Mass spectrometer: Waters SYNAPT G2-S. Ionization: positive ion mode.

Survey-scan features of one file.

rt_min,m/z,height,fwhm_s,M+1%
20.71,614.920,2.6e2,2,-
20.73,497.953,2.5e2,7,-
20.73,574.920,2.8e2,5,-
20.74,387.246,3.5e2,2,-
20.74,447.261,3.0e2,2,-
20.74,325.350,2.9e2,2,-
20.74,432.187,2.9e2,4,-
20.74,116.984,2.6e2,2,-
20.74,290.885,2.6e2,2,-
20.74,314.918,2.3e2,1,-
20.75,369.236,2.7e2,7,-
20.75,258.966,4.1e2,2,-
20.75,416.950,3.4e2,5,-
20.75,316.996,2.3e2,1,-
20.75,730.921,2.1e2,4,-
20.75,378.921,2.1e2,2,-
20.75,446.261,4.3e2,4,-
20.75,342.952,2.6e2,1,-
20.75,398.248,2.5e2,4,-
20.76,687.194,2.9e2,2,-
20.76,240.982,3.8e2,5,-
20.76,325.208,3.3e2,7,-
20.77,274.973,3.2e2,2,-
20.78,339.961,3.4e2,2,-
20.78,514.893,2.4e2,2,-
20.78,492.270,2.5e2,2,-
20.78,434.763,2.2e2,2,-
20.78,448.248,2.2e2,6,-
20.78,308.703,2.1e2,2,-
20.79,268.864,3.0e2,2,-
20.79,240.228,2.7e2,5,-
20.79,573.939,2.5e2,6,-
20.79,654.934,2.3e2,1,-
20.79,100.978,2.2e2,3,-
20.79,331.708,2.1e2,1,-
20.79,514.285,2.1e2,15,-
20.79,124.024,2.0e2,6,-
20.79,314.875,3.6e2,5,-
20.79,214.950,4.0e2,6,-
20.79,162.003,2.1e2,9,-
20.80,416.944,3.6e2,1,-
20.80,414.347,2.9e2,4,-
20.80,325.351,2.6e2,4,-
20.80,274.175,2.4e2,7,-
20.80,175.623,2.4e2,6,-
20.84,290.885,2.4e2,8,-
20.85,279.089,2.1e2,4,-
20.85,503.304,2.1e2,4,-
20.87,258.965,3.2e2,4,-
20.87,330.246,2.6e2,5,-
20.87,244.637,2.1e2,2,-
20.87,360.353,4.3e2,3,-
20.87,170.127,4.2e2,3,-
20.87,489.231,2.5e2,2,-
20.87,790.578,2.1e2,4,-
20.88,474.969,3.1e2,2,-
20.89,415.956,2.4e2,2,-
20.90,503.419,3.5e2,2,-
20.90,866.188,2.9e2,3,-
20.90,361.358,2.3e2,1,-
20.90,316.983,3.7e2,2,-
20.91,240.982,3.6e2,1,-
20.91,866.178,3.2e2,3,-
20.91,398.249,2.6e2,3,-
20.91,258.954,2.4e2,2,-
20.91,342.716,2.4e2,1,-
20.91,325.208,3.1e2,1,-
20.91,330.250,2.7e2,3,-
20.91,339.967,3.4e2,1,-
20.91,304.901,2.4e2,7,-
20.91,337.282,2.3e2,4,-
20.91,514.284,2.2e2,11,-
20.92,314.876,2.5e2,6,-
20.92,294.906,2.4e2,3,-
20.92,124.023,2.9e2,2,-
20.92,503.307,2.4e2,6,-
20.92,868.135,2.3e2,5,-
20.92,456.934,3.8e2,2,-
20.92,448.248,2.8e2,3,-
20.92,790.585,2.3e2,2,-
20.93,305.888,3.1e2,3,-
20.93,415.355,2.6e2,3,-
20.93,315.991,2.2e2,1,-
20.93,416.940,2.1e2,2,-
20.93,339.965,3.6e2,2,-
20.93,372.936,2.8e2,3,-
20.95,331.710,2.8e2,2,-
20.95,446.261,3.7e2,9,-
20.95,342.954,2.2e2,4,-
20.96,854.113,2.5e2,2,-
20.96,295.219,3.2e2,1,-
20.96,790.575,2.2e2,4,-
20.97,503.316,3.7e2,3,41
20.97,387.242,3.3e2,3,-
20.98,183.192,3.4e2,8,-
20.98,258.957,2.7e2,3,-
20.99,868.133,2.3e2,2,-
20.99,325.351,3.7e2,4,-
20.99,183.190,3.3e2,4,-
21.00,854.102,2.6e2,9,-
